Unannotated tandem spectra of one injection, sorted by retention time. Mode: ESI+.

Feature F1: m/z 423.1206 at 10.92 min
MZ=423.1223; rel_int=46 | MZ=378.1360; rel_int=6 | MZ=359.1178; rel_int=6 | MZ=344.0946; rel_int=6 | MZ=303.3436; rel_int=28 | MZ=250.0038; rel_int=8 | MZ=226.9876; rel_int=23 | MZ=220.0680; rel_int=3 | MZ=212.9846; rel_int=5 | MZ=208.9896; rel_int=12 | MZ=152.0712; rel_int=6 | MZ=138.1023; rel_int=4 | MZ=137.0598; rel_int=100 | MZ=109.1174; rel_int=4.

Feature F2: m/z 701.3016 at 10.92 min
MZ=572.2277; rel_int=3 | MZ=469.8191; rel_int=3 | MZ=437.1302; rel_int=12 | MZ=430.6534; rel_int=3 | MZ=397.1071; rel_int=3 | MZ=396.1025; rel_int=75 | MZ=378.1359; rel_int=11 | MZ=322.7344; rel_int=3 | MZ=303.3435; rel_int=14 | MZ=244.9667; rel_int=4 | MZ=159.8653; rel_int=3 | MZ=138.0633; rel_int=3 | MZ=137.0599; rel_int=100 | MZ=89.0603; rel_int=3.

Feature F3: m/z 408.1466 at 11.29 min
MZ=408.1465; rel_int=39 | MZ=380.1519; rel_int=49 | MZ=365.1282; rel_int=9 | MZ=364.1575; rel_int=7 | MZ=362.1401; rel_int=16 | MZ=347.1178; rel_int=3 | MZ=303.3424; rel_int=5 | MZ=278.0118; rel_int=9 | MZ=236.9845; rel_int=25 | MZ=212.9847; rel_int=5 | MZ=210.9936; rel_int=3 | MZ=208.9897; rel_int=6 | MZ=192.9947; rel_int=9 | MZ=137.0599; rel_int=100.

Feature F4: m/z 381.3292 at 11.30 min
MZ=381.3297; rel_int=100 | MZ=365.2984; rel_int=4 | MZ=363.3190; rel_int=6 | MZ=347.2879; rel_int=2 | MZ=303.3431; rel_int=2 | MZ=303.3258; rel_int=1 | MZ=145.0428; rel_int=11 | MZ=131.0272; rel_int=2 | MZ=129.0480; rel_int=7 | MZ=96.9730; rel_int=1 | MZ=51.0158; rel_int=1.

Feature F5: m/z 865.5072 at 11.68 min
MZ=865.5071; rel_int=100 | MZ=854.5068; rel_int=6 | MZ=609.2686; rel_int=27 | MZ=583.2529; rel_int=55 | MZ=481.2651; rel_int=5 | MZ=329.0274; rel_int=22 | MZ=303.3353; rel_int=14 | MZ=287.1503; rel_int=6 | MZ=270.9858; rel_int=18 | MZ=202.0866; rel_int=5 | MZ=138.1304; rel_int=5 | MZ=119.0433; rel_int=4 | MZ=81.0885; rel_int=6.

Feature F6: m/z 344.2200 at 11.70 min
MZ=344.2197; rel_int=100 | MZ=303.3480; rel_int=4 | MZ=303.3318; rel_int=5 | MZ=224.9695; rel_int=5 | MZ=186.0314; rel_int=3.

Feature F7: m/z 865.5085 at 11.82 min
MZ=865.5081; rel_int=100 | MZ=718.8162; rel_int=8 | MZ=609.2670; rel_int=33 | MZ=590.9331; rel_int=5 | MZ=583.2521; rel_int=64 | MZ=386.7522; rel_int=5 | MZ=358.2391; rel_int=5 | MZ=329.0283; rel_int=26 | MZ=327.2273; rel_int=7 | MZ=303.3539; rel_int=8 | MZ=303.3326; rel_int=54 | MZ=301.2110; rel_int=7 | MZ=270.9859; rel_int=16 | MZ=122.9837; rel_int=5.

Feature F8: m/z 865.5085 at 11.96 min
MZ=865.5074; rel_int=100 | MZ=609.2684; rel_int=21 | MZ=583.2523; rel_int=40 | MZ=563.9072; rel_int=3 | MZ=429.0924; rel_int=3 | MZ=329.0275; rel_int=24 | MZ=327.2273; rel_int=5 | MZ=303.3437; rel_int=7 | MZ=301.2122; rel_int=4 | MZ=288.9974; rel_int=3 | MZ=270.9862; rel_int=16 | MZ=242.1729; rel_int=4 | MZ=162.8779; rel_int=4 | MZ=159.8491; rel_int=3.

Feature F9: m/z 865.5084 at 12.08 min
MZ=865.5081; rel_int=100 | MZ=609.2685; rel_int=20 | MZ=583.2530; rel_int=46 | MZ=329.0280; rel_int=26 | MZ=327.2278; rel_int=5 | MZ=303.3461; rel_int=3 | MZ=303.3296; rel_int=4 | MZ=301.2121; rel_int=5 | MZ=288.9967; rel_int=4 | MZ=270.9858; rel_int=17 | MZ=248.9789; rel_int=3 | MZ=223.9349; rel_int=3 | MZ=158.1900; rel_int=3 | MZ=86.9087; rel_int=3.

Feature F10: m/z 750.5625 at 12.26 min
MZ=750.5625; rel_int=100 | MZ=621.9057; rel_int=2 | MZ=570.8289; rel_int=3 | MZ=545.6824; rel_int=2 | MZ=500.1289; rel_int=2 | MZ=437.8992; rel_int=2 | MZ=303.3513; rel_int=6 | MZ=303.3300; rel_int=15 | MZ=296.1985; rel_int=3 | MZ=219.0891; rel_int=2 | MZ=217.2623; rel_int=15 | MZ=149.1331; rel_int=2 | MZ=111.9196; rel_int=2 | MZ=111.1235; rel_int=2.

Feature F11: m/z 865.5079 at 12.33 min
MZ=865.5078; rel_int=100 | MZ=808.6727; rel_int=3 | MZ=609.2683; rel_int=27 | MZ=583.2518; rel_int=56 | MZ=329.0283; rel_int=26 | MZ=327.2273; rel_int=6 | MZ=304.3606; rel_int=2 | MZ=303.3350; rel_int=6 | MZ=301.2111; rel_int=3 | MZ=288.9973; rel_int=6 | MZ=270.9858; rel_int=18 | MZ=228.0758; rel_int=3 | MZ=198.9651; rel_int=3 | MZ=142.1305; rel_int=2.

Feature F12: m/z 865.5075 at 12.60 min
MZ=865.5079; rel_int=100 | MZ=609.2679; rel_int=35 | MZ=583.2527; rel_int=58 | MZ=550.5050; rel_int=3 | MZ=358.1695; rel_int=3 | MZ=329.0280; rel_int=29 | MZ=327.2280; rel_int=7 | MZ=303.3490; rel_int=9 | MZ=303.3266; rel_int=9 | MZ=301.2123; rel_int=4 | MZ=288.9966; rel_int=5 | MZ=270.9865; rel_int=15 | MZ=247.2127; rel_int=2 | MZ=198.9648; rel_int=3.

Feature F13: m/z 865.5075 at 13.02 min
MZ=865.5071; rel_int=100 | MZ=609.2682; rel_int=29 | MZ=607.6989; rel_int=3 | MZ=583.2526; rel_int=50 | MZ=572.4788; rel_int=3 | MZ=329.0274; rel_int=24 | MZ=327.2279; rel_int=5 | MZ=303.3402; rel_int=20 | MZ=288.9960; rel_int=3 | MZ=286.9796; rel_int=4 | MZ=273.8972; rel_int=3 | MZ=270.9859; rel_int=16 | MZ=217.8327; rel_int=10 | MZ=118.1562; rel_int=3.

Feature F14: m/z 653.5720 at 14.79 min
MZ=653.5721; rel_int=100 | MZ=515.8903; rel_int=3 | MZ=303.3405; rel_int=17 | MZ=194.0309; rel_int=4 | MZ=185.0298; rel_int=41 | MZ=171.0140; rel_int=20 | MZ=169.0351; rel_int=12 | MZ=167.0193; rel_int=5 | MZ=155.0193; rel_int=3 | MZ=154.9772; rel_int=3 | MZ=136.1600; rel_int=3 | MZ=51.0132; rel_int=3.

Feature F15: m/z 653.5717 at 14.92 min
MZ=653.5719; rel_int=100 | MZ=439.8535; rel_int=4 | MZ=378.0198; rel_int=4 | MZ=303.3422; rel_int=18 | MZ=302.2631; rel_int=4 | MZ=185.1970; rel_int=3 | MZ=185.0297; rel_int=57 | MZ=171.0140; rel_int=32 | MZ=169.0348; rel_int=22 | MZ=162.9630; rel_int=3 | MZ=112.8719; rel_int=3 | MZ=106.9600; rel_int=4 | MZ=70.0851; rel_int=3.

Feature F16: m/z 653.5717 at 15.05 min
MZ=653.5723; rel_int=100 | MZ=579.3758; rel_int=3 | MZ=407.3011; rel_int=4 | MZ=303.3443; rel_int=4 | MZ=303.3283; rel_int=3 | MZ=224.7581; rel_int=4 | MZ=194.0295; rel_int=3 | MZ=185.0298; rel_int=52 | MZ=171.0139; rel_int=20 | MZ=169.0348; rel_int=14 | MZ=155.0190; rel_int=4 | MZ=151.9151; rel_int=3 | MZ=134.1662; rel_int=3 | MZ=81.9609; rel_int=3.

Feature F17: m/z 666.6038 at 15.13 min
MZ=648.6656; rel_int=17 | MZ=643.5878; rel_int=20 | MZ=414.3211; rel_int=4 | MZ=407.3009; rel_int=3 | MZ=391.3064; rel_int=20 | MZ=312.3248; rel_int=2 | MZ=303.3372; rel_int=3 | MZ=298.3104; rel_int=3 | MZ=284.2954; rel_int=2 | MZ=194.0300; rel_int=19 | MZ=178.0352; rel_int=6 | MZ=171.0141; rel_int=100 | MZ=155.0192; rel_int=21 | MZ=153.0032; rel_int=5.

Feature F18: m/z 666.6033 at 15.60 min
MZ=648.6657; rel_int=13 | MZ=643.5878; rel_int=16 | MZ=414.3222; rel_int=3 | MZ=407.3011; rel_int=4 | MZ=391.3059; rel_int=19 | MZ=312.3263; rel_int=2 | MZ=303.3381; rel_int=3 | MZ=212.0411; rel_int=3 | MZ=194.0302; rel_int=18 | MZ=178.0357; rel_int=6 | MZ=171.0140; rel_int=100 | MZ=155.0190; rel_int=21 | MZ=153.0034; rel_int=4 | MZ=60.0451; rel_int=2.

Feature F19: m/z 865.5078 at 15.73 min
MZ=865.5088; rel_int=100 | MZ=609.2669; rel_int=26 | MZ=583.2546; rel_int=48 | MZ=523.1614; rel_int=5 | MZ=431.1516; rel_int=5 | MZ=398.7309; rel_int=5 | MZ=329.0279; rel_int=28 | MZ=327.2263; rel_int=8 | MZ=303.3480; rel_int=16 | MZ=303.3255; rel_int=15 | MZ=279.9354; rel_int=5 | MZ=270.9862; rel_int=15 | MZ=217.8251; rel_int=22 | MZ=149.1165; rel_int=5.

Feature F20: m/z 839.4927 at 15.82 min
MZ=839.4923; rel_int=100 | MZ=583.2524; rel_int=86 | MZ=578.5233; rel_int=12 | MZ=481.3140; rel_int=3 | MZ=340.2930; rel_int=9 | MZ=339.2901; rel_int=8 | MZ=329.0277; rel_int=26 | MZ=314.2771; rel_int=12 | MZ=313.2743; rel_int=11 | MZ=303.3378; rel_int=3 | MZ=301.2114; rel_int=9 | MZ=288.9973; rel_int=5 | MZ=270.9860; rel_int=19 | MZ=198.9653; rel_int=3.

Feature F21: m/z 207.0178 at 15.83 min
MZ=191.2028; rel_int=51 | MZ=176.0350; rel_int=52 | MZ=165.9780; rel_int=100 | MZ=154.1737; rel_int=57 | MZ=136.1594; rel_int=58 | MZ=135.9409; rel_int=61 | MZ=72.9707; rel_int=58.

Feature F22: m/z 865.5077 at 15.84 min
MZ=865.5080; rel_int=100 | MZ=656.0624; rel_int=2 | MZ=609.2670; rel_int=28 | MZ=583.2526; rel_int=47 | MZ=551.9082; rel_int=3 | MZ=528.8674; rel_int=2 | MZ=329.0286; rel_int=20 | MZ=327.2274; rel_int=7 | MZ=303.3410; rel_int=11 | MZ=301.2142; rel_int=3 | MZ=288.9972; rel_int=4 | MZ=270.9865; rel_int=16 | MZ=219.8833; rel_int=7.

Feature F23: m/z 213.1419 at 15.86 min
MZ=213.1419; rel_int=100 | MZ=197.1105; rel_int=7 | MZ=195.1313; rel_int=15 | MZ=179.1000; rel_int=3 | MZ=147.0221; rel_int=1 | MZ=145.0429; rel_int=16 | MZ=131.0273; rel_int=2 | MZ=129.0481; rel_int=8.

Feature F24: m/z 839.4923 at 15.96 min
MZ=839.4928; rel_int=100 | MZ=583.2529; rel_int=88 | MZ=340.2927; rel_int=2 | MZ=329.0280; rel_int=28 | MZ=313.2742; rel_int=3 | MZ=303.3354; rel_int=3 | MZ=301.2117; rel_int=10 | MZ=288.9962; rel_int=3 | MZ=270.9860; rel_int=19 | MZ=225.0828; rel_int=2 | MZ=198.9652; rel_int=2 | MZ=169.1983; rel_int=2.

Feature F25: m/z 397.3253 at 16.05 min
MZ=397.3250; rel_int=60 | MZ=389.3662; rel_int=2 | MZ=379.3423; rel_int=4 | MZ=379.3141; rel_int=100 | MZ=352.0713; rel_int=2 | MZ=331.2180; rel_int=2 | MZ=326.7362; rel_int=3 | MZ=303.3370; rel_int=11 | MZ=266.0982; rel_int=2 | MZ=218.9330; rel_int=5 | MZ=199.8327; rel_int=2.

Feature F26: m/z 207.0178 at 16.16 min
MZ=183.9330; rel_int=66 | MZ=172.0937; rel_int=48 | MZ=123.0808; rel_int=100 | MZ=118.8648; rel_int=61 | MZ=58.9750; rel_int=47.

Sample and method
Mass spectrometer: Orbitrap QExactive HF
Preparation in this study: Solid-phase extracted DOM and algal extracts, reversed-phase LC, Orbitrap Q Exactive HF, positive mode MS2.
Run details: run type: pooled QC
Dataset: DOM Interlab-LCMS 2021 - lab15
Repository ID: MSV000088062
